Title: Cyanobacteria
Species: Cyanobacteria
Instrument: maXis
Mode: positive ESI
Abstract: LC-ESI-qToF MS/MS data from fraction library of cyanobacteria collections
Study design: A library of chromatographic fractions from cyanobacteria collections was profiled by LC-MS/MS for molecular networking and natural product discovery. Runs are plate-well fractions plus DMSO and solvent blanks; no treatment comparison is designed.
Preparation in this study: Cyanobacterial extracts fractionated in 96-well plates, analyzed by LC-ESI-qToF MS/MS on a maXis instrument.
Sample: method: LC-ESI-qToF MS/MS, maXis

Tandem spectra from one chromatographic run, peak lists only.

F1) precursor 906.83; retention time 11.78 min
{"productMz": [158.96, 200.97, 226.95, 245.15, 283.26, 360.97, 362.93, 385.20, 430.91, 506.21, 507.31, 515.26, 520.24, 556.25, 566.89, 574.24, 581.25, 599.51, 613.24, 613.44, 622.28, 624.28, 634.88, 702.87, 770.86, 771.84, 772.85, 773.84, 838.85, 863.28, 902.60, 903.34, 903.58, 904.53, 904.58, 904.66],
 "h": [0.142, 0.091, 1.000, 0.084, 0.084, 0.109, 0.442, 0.101, 0.317, 0.097, 0.088, 0.088, 0.086, 0.088, 0.115, 0.163, 0.113, 0.088, 0.109, 0.086, 0.121, 0.206, 0.323, 0.255, 0.432, 0.125, 0.140, 0.107, 0.142, 0.099, 0.154, 0.088, 0.216, 0.088, 0.125, 0.091]}

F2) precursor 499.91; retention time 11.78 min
{"productMz": [158.96, 194.33, 226.95, 227.96, 252.87, 276.10, 294.94, 295.95, 320.85, 332.81, 339.16, 362.93, 427.30, 430.91, 432.91, 434.88, 434.91, 488.40, 496.57, 497.43, 497.57],
 "h": [0.059, 0.040, 1.000, 0.059, 0.030, 0.034, 0.133, 0.038, 0.045, 0.040, 0.048, 0.166, 0.035, 0.030, 0.030, 0.038, 0.036, 0.038, 0.171, 0.038, 0.140]}

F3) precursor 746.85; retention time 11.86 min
{"productMz": [132.99, 135.01, 158.96, 219.18, 226.95, 243.94, 266.07, 268.96, 311.93, 315.19, 320.85, 362.92, 371.17, 378.85, 402.83, 431.92, 447.98, 472.92, 474.94, 494.56, 515.85, 540.89, 638.37, 677.44, 677.50, 679.46, 693.35, 695.37, 709.38, 710.38, 742.63, 743.65, 746.54, 746.78, 746.84, 746.98],
 "h": [0.104, 0.106, 0.147, 0.073, 0.066, 0.075, 0.066, 0.064, 0.089, 0.073, 0.068, 0.070, 0.082, 0.070, 0.064, 0.084, 0.088, 0.068, 0.064, 0.122, 0.068, 0.081, 0.066, 0.111, 0.077, 0.072, 0.072, 0.079, 1.000, 0.182, 0.082, 0.070, 0.070, 0.073, 0.107, 0.073]}

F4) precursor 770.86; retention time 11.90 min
{"productMz": [112.68, 158.96, 204.63, 226.95, 227.95, 236.14, 294.94, 361.01, 362.92, 364.00, 364.93, 403.86, 417.01, 422.81, 430.76, 430.91, 432.91, 465.25, 494.58, 498.90, 499.93, 562.34, 566.89, 567.89, 634.88, 635.87, 638.94, 700.48, 702.86, 705.24, 752.69, 766.64, 768.50, 770.55, 770.67, 770.86],
 "h": [0.046, 0.217, 0.057, 1.000, 0.078, 0.054, 0.071, 0.049, 0.289, 0.075, 0.046, 0.044, 0.062, 0.053, 0.059, 0.701, 0.044, 0.056, 0.056, 0.589, 0.048, 0.046, 0.430, 0.073, 0.389, 0.045, 0.045, 0.049, 0.102, 0.045, 0.071, 0.051, 0.063, 0.051, 0.046, 0.069]}

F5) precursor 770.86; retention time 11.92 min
{"productMz": [158.96, 160.97, 195.00, 213.11, 226.95, 227.96, 291.23, 294.93, 313.06, 362.92, 363.93, 369.88, 388.86, 420.89, 430.22, 430.91, 431.92, 456.84, 473.31, 498.90, 499.91, 566.83, 566.89, 567.88, 634.88, 636.88, 637.88, 702.85, 703.47, 706.49, 706.61, 716.26, 755.56, 766.63, 767.51, 770.84],
 "h": [0.298, 0.060, 0.056, 0.049, 1.000, 0.070, 0.073, 0.042, 0.062, 0.238, 0.049, 0.057, 0.053, 0.052, 0.062, 0.454, 0.087, 0.057, 0.056, 0.314, 0.112, 0.052, 0.277, 0.038, 0.073, 0.043, 0.062, 0.053, 0.049, 0.053, 0.056, 0.055, 0.049, 0.049, 0.067, 0.182]}

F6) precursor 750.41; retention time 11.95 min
{"productMz": [158.96, 216.92, 226.95, 227.95, 277.18, 294.94, 320.87, 362.93, 430.92, 465.41, 467.54, 487.17, 494.57, 498.89, 566.88, 582.90, 655.33, 678.76, 693.35, 695.36, 702.87, 707.67, 709.38, 709.47, 710.38, 711.38, 712.38, 713.38, 746.83, 747.00, 747.56, 747.65, 747.85, 748.65, 748.85, 750.52],
 "h": [0.167, 0.077, 0.323, 0.085, 0.088, 0.108, 0.148, 0.094, 0.133, 0.081, 0.073, 0.083, 0.142, 0.131, 0.077, 0.088, 0.081, 0.075, 0.110, 0.123, 0.090, 0.077, 1.000, 0.096, 0.302, 0.325, 0.188, 0.077, 0.098, 0.085, 0.098, 0.092, 0.183, 0.079, 0.092, 0.075]}

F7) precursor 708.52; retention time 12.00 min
{"productMz": [109.10, 158.96, 162.94, 226.95, 242.93, 289.11, 294.94, 301.14, 329.12, 344.76, 383.14, 413.25, 431.92, 439.20, 440.20, 494.57, 495.26, 495.60, 496.27, 496.39, 497.28, 505.04, 551.32, 552.33, 553.33, 569.04, 570.92, 607.39, 663.45, 664.45, 665.46, 676.86, 687.47, 705.54, 705.62, 708.51],
 "h": [0.067, 0.068, 0.077, 0.145, 0.075, 0.061, 0.059, 0.075, 0.077, 0.064, 0.090, 0.059, 0.061, 0.139, 0.119, 0.084, 1.000, 0.064, 0.618, 0.072, 0.059, 0.062, 0.509, 0.142, 0.132, 0.094, 0.083, 0.230, 0.421, 0.153, 0.136, 0.061, 0.061, 0.106, 0.064, 0.751]}

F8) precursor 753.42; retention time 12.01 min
{"productMz": [107.21, 202.96, 226.95, 236.15, 264.26, 265.27, 268.32, 282.28, 331.15, 338.93, 362.92, 433.29, 439.21, 447.86, 447.91, 456.73, 480.37, 488.84, 546.97, 571.51, 655.33, 685.43, 686.43, 687.46, 690.45, 695.37, 709.37, 710.38, 711.38, 712.38, 718.08, 726.46, 727.43, 753.41, 753.61, 753.78],
 "h": [0.073, 0.090, 0.355, 0.094, 0.104, 0.075, 0.082, 0.097, 0.071, 0.071, 0.139, 0.078, 0.075, 0.096, 0.097, 0.090, 0.083, 0.089, 0.071, 0.071, 0.092, 1.000, 0.383, 0.181, 0.068, 0.070, 0.593, 0.360, 0.469, 0.200, 0.082, 0.077, 0.068, 0.169, 0.075, 0.071]}

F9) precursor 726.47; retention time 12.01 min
{"productMz": [685.43, 686.44, 687.44],
 "h": [1.000, 0.435, 0.107]}

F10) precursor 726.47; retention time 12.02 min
{"productMz": [685.43, 686.44, 687.44],
 "h": [1.000, 0.373, 0.103]}

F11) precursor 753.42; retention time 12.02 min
{"productMz": [94.09, 158.98, 226.95, 279.26, 294.94, 307.15, 338.45, 343.02, 349.00, 395.19, 430.91, 442.79, 456.83, 498.91, 502.87, 563.05, 583.91, 685.43, 686.43, 687.43, 688.44, 689.07, 693.37, 696.34, 707.43, 709.37, 710.38, 710.73, 711.01, 711.38, 712.38, 726.46, 734.61, 737.75, 751.51, 753.41],
 "h": [0.056, 0.053, 0.180, 0.056, 0.049, 0.048, 0.049, 0.046, 0.045, 0.056, 0.065, 0.048, 0.049, 0.048, 0.050, 0.053, 0.052, 1.000, 0.538, 0.203, 0.063, 0.050, 0.053, 0.048, 0.057, 0.440, 0.246, 0.058, 0.057, 0.216, 0.105, 0.099, 0.057, 0.049, 0.052, 0.118]}

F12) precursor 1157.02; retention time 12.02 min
{"productMz": [226.95, 307.19, 336.93, 430.92, 494.56, 495.57, 496.57, 498.91, 905.79, 1157.01],
 "h": [0.122, 0.031, 0.031, 0.072, 1.000, 0.415, 0.079, 0.057, 0.030, 0.113]}

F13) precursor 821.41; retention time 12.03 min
{"productMz": [156.12, 157.09, 159.09, 161.11, 162.11, 162.13, 163.12, 226.95, 230.93, 243.94, 330.84, 362.93, 418.18, 430.91, 456.86, 488.32, 500.91, 502.88, 539.27, 539.46, 545.34, 551.32, 616.33, 634.89, 649.37, 651.02, 685.43, 685.52, 686.44, 687.44, 688.44, 739.56, 763.79, 776.78, 796.77, 819.58],
 "h": [0.110, 0.115, 0.101, 0.214, 0.167, 0.086, 0.198, 0.452, 0.088, 0.079, 0.081, 0.211, 0.141, 0.181, 0.097, 0.086, 0.097, 0.101, 0.077, 0.081, 0.093, 0.079, 0.104, 0.097, 0.084, 0.081, 1.000, 0.106, 0.507, 0.181, 0.093, 0.121, 0.093, 0.079, 0.086, 0.084]}

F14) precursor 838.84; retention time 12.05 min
{"productMz": [158.96, 173.08, 173.13, 174.09, 175.12, 176.12, 176.15, 177.10, 177.13, 178.16, 179.12, 182.19, 226.73, 226.95, 227.95, 243.94, 286.52, 362.93, 363.93, 367.04, 376.29, 404.34, 409.76, 430.91, 438.28, 498.89, 566.88, 567.91, 624.87, 634.87, 686.43, 702.86, 703.85, 770.86, 771.85, 836.73],
 "h": [0.111, 0.136, 0.074, 0.065, 0.103, 0.063, 0.076, 0.066, 0.125, 0.079, 0.072, 0.112, 0.065, 1.000, 0.114, 0.074, 0.066, 0.233, 0.065, 0.077, 0.068, 0.065, 0.066, 0.373, 0.085, 0.099, 0.333, 0.068, 0.065, 0.123, 0.092, 0.428, 0.088, 0.096, 0.097, 0.154]}

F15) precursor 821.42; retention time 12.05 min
{"productMz": [68.17, 157.10, 158.19, 158.96, 160.13, 161.08, 161.11, 162.11, 164.14, 207.18, 226.95, 242.93, 298.90, 301.21, 333.15, 362.91, 405.85, 407.22, 430.90, 456.38, 487.34, 493.30, 494.57, 540.26, 552.34, 566.89, 645.65, 685.43, 686.44, 687.43, 688.46, 703.46, 753.40, 753.51, 756.58, 821.70],
 "h": [0.057, 0.067, 0.079, 0.108, 0.078, 0.061, 0.069, 0.088, 0.057, 0.061, 0.150, 0.070, 0.069, 0.057, 0.081, 0.067, 0.067, 0.067, 0.066, 0.067, 0.066, 0.060, 0.061, 0.067, 0.067, 0.057, 0.060, 1.000, 0.493, 0.163, 0.106, 0.072, 0.057, 0.060, 0.057, 0.100]}

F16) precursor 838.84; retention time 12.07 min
{"productMz": [46.89, 49.05, 123.09, 132.99, 147.03, 158.96, 159.09, 159.96, 173.11, 175.12, 179.13, 180.09, 226.95, 227.95, 294.93, 362.92, 364.95, 378.26, 410.30, 430.91, 439.97, 498.90, 503.83, 515.87, 566.88, 567.89, 608.94, 634.88, 635.87, 683.77, 686.45, 702.87, 732.65, 748.70, 770.84, 838.84],
 "h": [0.040, 0.052, 0.042, 0.057, 0.059, 0.183, 0.051, 0.042, 0.050, 0.096, 0.058, 0.059, 1.000, 0.075, 0.052, 0.115, 0.047, 0.041, 0.044, 0.149, 0.053, 0.074, 0.045, 0.047, 0.197, 0.100, 0.045, 0.171, 0.114, 0.047, 0.042, 0.135, 0.050, 0.044, 0.104, 0.042]}

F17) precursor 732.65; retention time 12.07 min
{"productMz": [146.12, 146.97, 158.97, 208.91, 226.95, 233.02, 235.05, 252.88, 294.95, 318.79, 343.67, 362.92, 389.85, 430.91, 439.21, 456.83, 466.54, 498.90, 519.86, 524.82, 553.36, 566.87, 575.43, 593.81, 683.07, 686.43, 687.44, 688.44, 689.45, 690.46, 728.70, 730.46, 730.55, 730.60, 730.98, 732.65],
 "h": [0.098, 0.072, 0.085, 0.082, 0.400, 0.072, 0.060, 0.070, 0.060, 0.062, 0.075, 0.133, 0.063, 0.323, 0.075, 0.063, 0.062, 0.173, 0.058, 0.072, 0.072, 0.073, 0.070, 0.067, 0.073, 0.062, 1.000, 0.720, 0.242, 0.178, 0.058, 0.095, 0.062, 0.078, 0.073, 0.282]}

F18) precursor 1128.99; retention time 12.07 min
{"productMz": [226.95, 248.41, 270.98, 294.93, 312.98, 362.92, 363.50, 365.01, 430.92, 450.92, 463.19, 464.44, 465.20, 466.53, 467.34, 467.54, 468.48, 468.55, 471.11, 566.88, 601.18, 611.49, 685.45, 701.42, 732.65, 754.79, 770.07, 793.00, 906.96, 922.73, 1028.83, 1043.34, 1050.25, 1070.67, 1109.68, 1128.98],
 "h": [0.236, 0.081, 0.084, 0.059, 0.061, 0.102, 0.066, 0.063, 0.180, 0.071, 0.068, 0.073, 0.066, 1.000, 0.064, 0.639, 0.069, 0.066, 0.069, 0.061, 0.061, 0.069, 0.076, 0.061, 0.066, 0.077, 0.076, 0.082, 0.068, 0.068, 0.066, 0.071, 0.082, 0.061, 0.063, 0.071]}

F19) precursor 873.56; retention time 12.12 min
{"productMz": [90.98, 158.96, 212.12, 226.95, 311.30, 321.86, 327.23, 350.27, 362.92, 378.90, 380.82, 380.95, 395.90, 430.91, 474.89, 495.55, 498.90, 535.23, 537.25, 566.89, 593.26, 594.24, 595.26, 596.25, 702.87, 728.56, 733.65, 734.67, 759.77, 804.83, 870.74, 871.47, 871.56, 871.77, 873.55, 873.75],
 "h": [0.108, 0.133, 0.087, 1.000, 0.083, 0.081, 0.095, 0.083, 0.238, 0.089, 0.087, 0.091, 0.081, 0.114, 0.083, 0.079, 0.095, 0.192, 0.099, 0.238, 0.093, 0.085, 0.213, 0.139, 0.108, 0.095, 0.124, 0.128, 0.083, 0.081, 0.083, 0.091, 0.083, 0.106, 0.199, 0.168]}

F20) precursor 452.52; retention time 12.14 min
{"productMz": [179.00, 184.89, 214.25, 216.92, 226.95, 228.27, 259.02, 261.02, 262.02, 275.11, 282.31, 298.93, 320.87, 349.74, 352.81, 354.37, 356.39, 383.27, 384.00, 416.27, 425.26, 450.11, 450.25, 450.33, 450.37, 450.74, 452.30, 452.44, 452.52, 452.80],
 "h": [0.084, 0.071, 0.073, 0.057, 0.134, 0.058, 0.066, 0.052, 0.061, 0.065, 0.071, 0.058, 0.060, 0.058, 0.045, 0.057, 0.058, 0.058, 0.074, 0.071, 0.060, 0.070, 0.068, 0.084, 0.074, 0.089, 0.076, 0.057, 1.000, 0.060]}

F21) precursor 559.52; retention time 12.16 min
{"productMz": [103.85, 132.98, 158.96, 170.16, 209.19, 216.93, 226.95, 227.95, 257.11, 285.29, 294.94, 298.92, 311.29, 319.13, 326.87, 340.97, 352.92, 355.07, 379.92, 391.07, 420.88, 430.93, 487.23, 488.86, 491.20, 495.96, 511.44, 539.77, 554.18, 555.95, 556.34, 556.58, 557.43, 559.14, 559.38, 559.52],
 "h": [0.030, 0.030, 0.065, 0.029, 0.035, 0.039, 0.161, 0.029, 0.043, 0.032, 0.032, 0.031, 0.036, 0.029, 0.028, 0.039, 0.043, 0.028, 0.035, 0.032, 0.034, 0.035, 0.037, 0.030, 0.032, 0.028, 0.028, 0.032, 0.032, 0.030, 0.039, 0.032, 0.034, 0.046, 0.116, 1.000]}

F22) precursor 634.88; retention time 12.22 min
{"productMz": [90.98, 106.53, 130.16, 158.96, 201.00, 216.93, 226.89, 226.95, 227.96, 228.95, 248.16, 249.05, 270.97, 294.94, 298.27, 343.01, 362.92, 363.28, 363.93, 364.25, 430.91, 431.92, 432.91, 440.21, 474.04, 482.52, 498.90, 520.58, 536.59, 566.88, 570.47, 631.36, 631.68, 632.43, 632.58, 632.70],
 "h": [0.072, 0.066, 0.076, 0.595, 0.056, 0.061, 0.066, 0.980, 0.085, 0.077, 0.084, 0.080, 0.079, 0.161, 0.058, 0.059, 1.000, 0.059, 0.095, 0.058, 0.637, 0.080, 0.056, 0.056, 0.072, 0.053, 0.154, 0.061, 0.072, 0.069, 0.087, 0.061, 0.084, 0.133, 0.056, 0.066]}

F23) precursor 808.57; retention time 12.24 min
{"productMz": [135.11, 146.12, 147.09, 147.12, 158.96, 200.95, 226.95, 242.92, 244.92, 257.11, 263.12, 264.26, 278.17, 309.99, 362.92, 430.91, 430.92, 456.83, 465.23, 500.90, 534.10, 540.90, 565.12, 605.05, 636.89, 684.59, 720.58, 722.61, 796.61, 804.73, 805.63, 805.69, 805.70, 806.72, 808.51, 808.76],
 "h": [0.080, 1.000, 0.081, 0.071, 0.116, 0.130, 0.229, 0.074, 0.063, 0.058, 0.066, 0.060, 0.058, 0.067, 0.121, 0.102, 0.080, 0.074, 0.060, 0.058, 0.066, 0.081, 0.061, 0.058, 0.066, 0.064, 0.063, 0.083, 0.067, 0.102, 0.061, 0.077, 0.092, 0.061, 0.078, 0.071]}

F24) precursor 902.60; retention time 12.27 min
{"productMz": [135.05, 158.97, 216.92, 226.95, 237.25, 242.94, 268.13, 294.94, 298.92, 307.20, 354.90, 362.93, 491.26, 498.91, 521.25, 561.25, 562.24, 563.27, 566.89, 573.25, 592.25, 609.26, 617.26, 622.28, 623.29, 624.29, 625.28, 625.42, 634.88, 647.39, 702.86, 762.87, 766.88, 815.59, 900.75, 902.59],
 "h": [0.066, 0.093, 0.070, 1.000, 0.089, 0.073, 0.066, 0.265, 0.068, 0.070, 0.141, 0.257, 0.070, 0.122, 0.079, 0.210, 0.084, 0.101, 0.184, 0.089, 0.076, 0.083, 0.075, 0.114, 0.261, 0.104, 0.093, 0.075, 0.202, 0.070, 0.166, 0.081, 0.073, 0.071, 0.104, 0.137]}

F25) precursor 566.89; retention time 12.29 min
{"productMz": [83.24, 117.37, 158.96, 158.99, 180.90, 196.98, 226.95, 227.96, 228.95, 246.13, 251.26, 263.13, 282.31, 294.94, 295.01, 295.94, 326.34, 358.23, 361.92, 362.93, 363.94, 366.36, 367.41, 430.75, 430.91, 431.92, 461.49, 466.53, 498.40, 498.90, 502.24, 533.34, 562.63, 564.54, 566.62, 566.90],
 "h": [0.043, 0.040, 0.262, 0.041, 0.055, 0.042, 1.000, 0.121, 0.038, 0.037, 0.037, 0.044, 0.040, 0.363, 0.045, 0.039, 0.039, 0.044, 0.040, 0.917, 0.080, 0.039, 0.041, 0.040, 0.502, 0.069, 0.042, 0.056, 0.040, 0.099, 0.042, 0.045, 0.040, 0.040, 0.095, 0.044]}

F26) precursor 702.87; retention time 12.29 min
{"productMz": [74.72, 90.98, 158.96, 158.99, 159.01, 226.95, 227.95, 261.16, 266.99, 294.94, 301.10, 361.19, 362.93, 363.19, 363.94, 366.95, 401.22, 430.91, 431.26, 431.92, 435.12, 453.53, 494.56, 498.90, 499.91, 500.90, 556.79, 566.89, 567.88, 631.52, 634.87, 699.40, 699.49, 699.98, 702.73, 702.88],
 "h": [0.081, 0.081, 0.518, 0.056, 0.087, 1.000, 0.117, 0.066, 0.096, 0.062, 0.059, 0.071, 0.483, 0.066, 0.054, 0.062, 0.062, 0.980, 0.060, 0.148, 0.062, 0.063, 0.056, 0.274, 0.080, 0.062, 0.056, 0.196, 0.065, 0.060, 0.084, 0.056, 0.069, 0.065, 0.060, 0.060]}

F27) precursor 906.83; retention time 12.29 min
{"productMz": [158.96, 176.14, 216.94, 226.95, 227.96, 237.12, 283.27, 333.20, 362.93, 408.29, 425.14, 430.91, 498.90, 531.28, 535.13, 544.39, 551.25, 566.89, 578.26, 589.22, 599.82, 624.28, 631.28, 634.87, 635.88, 636.88, 702.86, 702.96, 703.87, 732.63, 748.70, 770.85, 837.54, 902.60, 903.59, 904.57],
 "h": [0.224, 0.112, 0.105, 1.000, 0.095, 0.097, 0.092, 0.101, 0.295, 0.090, 0.092, 0.299, 0.189, 0.088, 0.110, 0.105, 0.123, 0.172, 0.090, 0.105, 0.105, 0.185, 0.092, 0.421, 0.114, 0.090, 0.217, 0.092, 0.090, 0.103, 0.105, 0.202, 0.095, 0.095, 0.129, 0.120]}

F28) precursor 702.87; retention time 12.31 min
{"productMz": [147.11, 158.96, 226.95, 227.03, 227.95, 229.32, 251.21, 287.16, 289.11, 294.94, 298.92, 361.18, 362.93, 363.94, 394.47, 430.91, 430.98, 431.91, 432.92, 439.20, 495.27, 497.28, 498.90, 499.91, 499.96, 566.88, 633.42, 634.87, 635.88, 636.89, 660.48, 699.47, 699.56, 702.50, 702.78, 702.89],
 "h": [0.057, 0.280, 1.000, 0.070, 0.057, 0.057, 0.069, 0.070, 0.070, 0.231, 0.055, 0.054, 0.432, 0.064, 0.054, 0.936, 0.066, 0.074, 0.060, 0.063, 0.055, 0.054, 0.267, 0.085, 0.055, 0.140, 0.069, 0.149, 0.066, 0.070, 0.067, 0.057, 0.060, 0.058, 0.057, 0.064]}

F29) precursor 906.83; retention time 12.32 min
{"productMz": [158.96, 200.95, 226.95, 228.96, 235.13, 255.66, 294.94, 311.27, 330.29, 362.19, 362.92, 363.18, 404.31, 430.91, 431.92, 472.36, 489.28, 498.90, 566.89, 572.75, 578.31, 615.35, 623.27, 624.28, 631.25, 634.88, 635.86, 662.30, 702.86, 736.83, 770.85, 772.87, 787.83, 837.50, 903.58, 906.81],
 "h": [0.128, 0.055, 1.000, 0.053, 0.054, 0.054, 0.071, 0.054, 0.058, 0.063, 0.299, 0.073, 0.058, 0.113, 0.058, 0.063, 0.066, 0.094, 0.144, 0.064, 0.061, 0.055, 0.091, 0.078, 0.054, 0.319, 0.061, 0.130, 0.122, 0.061, 0.344, 0.063, 0.058, 0.055, 0.076, 0.065]}

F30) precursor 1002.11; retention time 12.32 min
{"productMz": [226.95, 254.29, 263.12, 283.14, 294.94, 359.14, 362.92, 364.92, 420.88, 430.91, 456.84, 466.54, 467.53, 468.55, 488.85, 494.56, 495.57, 495.67, 495.76, 496.57, 684.01, 685.45, 698.87, 702.86, 727.31, 729.78, 732.64, 770.85, 838.82, 864.78, 873.81, 875.87, 908.83, 938.95, 998.71, 999.63],
 "h": [0.396, 0.095, 0.072, 0.105, 0.084, 0.072, 0.148, 0.080, 0.080, 0.097, 0.103, 0.344, 0.274, 0.082, 0.084, 1.000, 0.420, 0.084, 0.091, 0.106, 0.080, 0.095, 0.074, 0.137, 0.082, 0.087, 0.129, 0.074, 0.167, 0.091, 0.084, 0.101, 0.097, 0.076, 0.082, 0.097]}

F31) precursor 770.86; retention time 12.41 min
{"productMz": [108.09, 142.94, 158.96, 159.96, 226.95, 228.96, 235.13, 260.21, 263.13, 263.83, 264.13, 294.94, 352.89, 362.93, 363.92, 430.03, 430.91, 498.90, 499.91, 500.91, 501.93, 504.81, 530.84, 566.88, 567.90, 596.79, 634.87, 635.87, 702.87, 711.71, 751.17, 767.64, 768.55, 768.80, 770.79, 770.83],
 "h": [0.050, 0.052, 0.308, 0.059, 1.000, 0.048, 0.056, 0.060, 0.172, 0.093, 0.056, 0.055, 0.059, 0.302, 0.140, 0.113, 0.375, 0.489, 0.080, 0.078, 0.055, 0.065, 0.061, 0.187, 0.052, 0.049, 0.211, 0.065, 0.191, 0.063, 0.074, 0.071, 0.053, 0.044, 0.035, 0.049]}

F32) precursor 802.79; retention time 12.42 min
{"productMz": [138.12, 146.12, 158.58, 158.97, 226.95, 227.95, 294.94, 295.11, 309.24, 313.18, 352.91, 354.90, 361.01, 362.93, 372.27, 389.26, 426.85, 430.92, 437.15, 457.83, 494.56, 498.91, 499.89, 522.60, 524.84, 566.89, 598.87, 612.94, 634.88, 642.81, 665.73, 667.16, 732.65, 735.58, 799.18, 799.52],
 "h": [0.064, 0.169, 0.114, 0.191, 1.000, 0.068, 0.053, 0.075, 0.073, 0.099, 0.066, 0.072, 0.070, 0.141, 0.081, 0.073, 0.064, 0.449, 0.073, 0.075, 0.050, 0.103, 0.072, 0.106, 0.064, 0.165, 0.073, 0.083, 0.084, 0.068, 0.083, 0.077, 0.101, 0.083, 0.081, 0.057]}

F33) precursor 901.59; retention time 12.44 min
{"productMz": [226.95, 242.92, 292.97, 294.94, 303.09, 354.90, 362.92, 369.17, 383.27, 399.29, 430.90, 473.23, 498.89, 533.26, 537.32, 561.25, 563.27, 564.28, 566.89, 571.36, 573.25, 615.46, 622.27, 623.28, 624.29, 626.27, 634.88, 635.87, 675.62, 702.87, 770.84, 770.89, 801.57, 897.59, 899.79, 901.59],
 "h": [1.000, 0.107, 0.090, 0.099, 0.097, 0.092, 0.177, 0.094, 0.083, 0.089, 0.262, 0.097, 0.247, 0.083, 0.080, 0.136, 0.109, 0.099, 0.162, 0.085, 0.106, 0.078, 0.109, 0.370, 0.191, 0.101, 0.140, 0.090, 0.080, 0.135, 0.175, 0.211, 0.085, 0.089, 0.095, 0.446]}

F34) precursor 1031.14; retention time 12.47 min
{"productMz": [158.97, 161.04, 193.68, 226.95, 228.96, 270.98, 286.91, 311.26, 313.94, 362.93, 369.07, 401.96, 419.16, 429.22, 489.80, 494.57, 495.57, 496.60, 510.80, 521.50, 521.60, 522.49, 522.60, 523.60, 524.60, 530.52, 608.49, 651.86, 674.49, 810.80, 827.27, 832.29, 961.79, 972.90, 1012.67, 1022.73],
 "h": [0.108, 0.083, 0.098, 0.326, 0.104, 0.085, 0.112, 0.104, 0.100, 0.151, 0.114, 0.081, 0.102, 0.095, 0.079, 0.375, 0.577, 0.151, 0.081, 0.085, 0.118, 0.081, 1.000, 0.369, 0.093, 0.176, 0.079, 0.081, 0.112, 0.102, 0.093, 0.079, 0.083, 0.143, 0.087, 0.083]}

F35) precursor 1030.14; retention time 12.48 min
{"productMz": [158.96, 197.50, 226.95, 270.96, 294.94, 320.87, 362.93, 408.22, 420.89, 430.91, 466.55, 471.22, 494.56, 495.57, 498.41, 498.89, 520.58, 522.60, 523.60, 524.60, 524.81, 540.92, 541.79, 582.80, 589.50, 649.34, 760.66, 760.79, 761.50, 830.84, 859.03, 928.80, 992.26, 997.21, 1026.74, 1026.85],
 "h": [0.117, 0.092, 0.210, 0.065, 0.139, 0.064, 0.250, 0.064, 0.062, 0.076, 0.065, 0.067, 0.245, 0.153, 0.064, 0.064, 0.062, 1.000, 0.399, 0.154, 0.062, 0.084, 0.072, 0.069, 0.072, 0.067, 0.069, 0.065, 0.062, 0.082, 0.072, 0.086, 0.069, 0.067, 0.091, 0.065]}

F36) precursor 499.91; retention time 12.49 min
{"productMz": [45.72, 49.42, 158.96, 184.89, 205.21, 213.43, 226.95, 228.96, 230.93, 242.93, 252.91, 272.32, 294.94, 297.99, 320.87, 362.92, 386.87, 388.85, 430.92, 435.11, 495.61, 496.57, 496.85, 497.12, 497.58, 498.31],
 "h": [0.041, 0.031, 0.143, 0.049, 0.036, 0.039, 1.000, 0.060, 0.032, 0.038, 0.032, 0.030, 0.152, 0.033, 0.041, 0.125, 0.035, 0.033, 0.044, 0.034, 0.030, 0.215, 0.049, 0.031, 0.063, 0.040]}

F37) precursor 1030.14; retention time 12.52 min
{"productMz": [105.02, 158.96, 203.04, 216.94, 218.92, 226.95, 254.28, 336.93, 352.80, 362.92, 363.13, 395.23, 424.89, 427.05, 451.53, 456.83, 488.87, 493.11, 494.56, 495.03, 495.57, 498.90, 520.58, 521.49, 522.60, 523.60, 523.67, 524.60, 633.25, 770.84, 828.83, 898.28, 913.94, 942.21, 976.89, 1025.74],
 "h": [0.097, 0.123, 0.078, 0.096, 0.142, 0.242, 0.078, 0.086, 0.076, 0.121, 0.078, 0.090, 0.109, 0.090, 0.076, 0.078, 0.084, 0.086, 1.000, 0.076, 0.365, 0.090, 0.078, 0.142, 0.567, 0.413, 0.109, 0.113, 0.084, 0.080, 0.090, 0.084, 0.078, 0.084, 0.078, 0.119]}
